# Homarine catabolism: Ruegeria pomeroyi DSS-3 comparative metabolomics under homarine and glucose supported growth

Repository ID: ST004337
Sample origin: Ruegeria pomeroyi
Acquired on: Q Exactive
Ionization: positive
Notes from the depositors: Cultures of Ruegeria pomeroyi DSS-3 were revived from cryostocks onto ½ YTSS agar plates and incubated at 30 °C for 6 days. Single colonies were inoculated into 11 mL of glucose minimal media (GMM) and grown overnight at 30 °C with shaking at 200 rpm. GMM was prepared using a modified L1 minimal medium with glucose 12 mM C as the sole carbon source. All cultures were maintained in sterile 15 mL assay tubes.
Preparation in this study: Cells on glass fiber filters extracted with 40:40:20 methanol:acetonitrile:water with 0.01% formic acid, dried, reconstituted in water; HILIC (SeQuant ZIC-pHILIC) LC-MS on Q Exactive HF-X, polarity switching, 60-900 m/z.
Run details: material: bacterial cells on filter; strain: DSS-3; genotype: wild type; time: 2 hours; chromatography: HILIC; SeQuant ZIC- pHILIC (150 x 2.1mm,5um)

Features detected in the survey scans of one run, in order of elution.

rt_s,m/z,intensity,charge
9,131.118,2.7e4,-
9,160.097,2.5e4,-
9,150.027,2.3e4,-
9,245.096,2.1e4,-
9,148.087,2.1e4,-
9,144.102,2.1e4,-
9,130.134,1.9e4,-
9,132.077,1.7e4,-
9,166.050,1.7e4,-
9,228.232,1.6e4,-
10,129.066,1.5e5,-
10,256.133,6.9e4,-
10,151.131,3.3e4,-
10,336.326,3.3e4,-
10,244.118,1.5e4,-
10,99.067,1.5e4,-
11,91.051,1.5e5,-
11,296.046,6.5e4,-
11,133.076,2.6e4,-
11,533.350,2.0e4,-
12,521.359,5.0e4,-
12,270.148,4.6e4,-
12,309.041,1.9e4,-
12,371.327,1.7e4,-
13,286.213,3.2e4,-
13,117.114,2.2e4,-
13,162.009,1.7e4,-
14,538.163,1.6e4,-
15,149.014,3.9e4,-
15,358.234,3.8e4,-
15,106.066,2.7e4,-
15,208.935,2.0e4,-
15,213.094,1.6e4,-
15,167.107,1.5e4,-
16,428.276,4.5e4,-
16,273.254,4.2e4,-
16,358.201,2.4e4,-
16,399.395,1.7e4,-
17,108.081,7.5e4,-
17,127.075,3.5e4,-
17,151.012,1.8e4,-
17,180.109,1.6e4,-
18,232.010,1.5e4,-
19,708.512,3.0e4,-
21,133.064,2.1e4,-
21,365.316,1.5e4,-
22,127.073,4.4e4,-
23,150.092,1.6e4,-
24,136.076,3.5e4,-
24,191.128,3.2e4,-
26,78.956,2.3e4,-
27,130.065,1.7e4,-
28,208.155,1.5e4,-
31,145.986,1.9e4,-
32,65.027,1.8e4,-
33,128.954,8.0e4,-
34,62.983,3.9e4,-
35,107.967,2.1e4,-
35,165.147,1.9e4,-
35,148.095,1.6e4,-
37,91.030,8.6e4,-
37,127.073,4.2e4,-
38,709.515,1.6e4,-
39,81.045,1.2e5,-
39,133.064,2.4e4,-
39,475.297,1.9e4,-
43,288.290,2.4e4,-
45,149.117,2.8e4,-
45,162.111,1.8e4,-
46,332.186,1.8e4,-
46,493.327,1.8e4,-
47,192.175,2.3e4,-
48,165.139,1.9e4,-
49,175.123,7.2e4,-
50,120.081,1.7e4,-
52,70.066,8.8e4,-
54,104.037,2.3e4,-
56,234.185,2.5e4,-
57,91.051,8.6e4,-
57,107.071,2.2e4,-
59,89.108,3.8e4,-
60,329.280,2.3e4,-
61,162.128,1.9e4,-
63,170.118,4.8e4,-
66,198.128,2.7e4,-
67,141.114,1.5e5,-
67,161.096,4.0e4,-
68,316.188,1.8e4,-
68,394.353,1.7e4,-
68,192.138,1.5e4,-
68,135.102,1.5e4,-
69,106.087,9.0e4,-
69,195.123,3.1e4,-
69,208.170,2.8e4,-
69,438.379,1.7e4,-
70,230.248,5.4e4,-
70,400.244,2.2e4,-
71,241.155,8.2e4,-
71,220.133,6.9e4,-
71,492.324,5.9e4,-
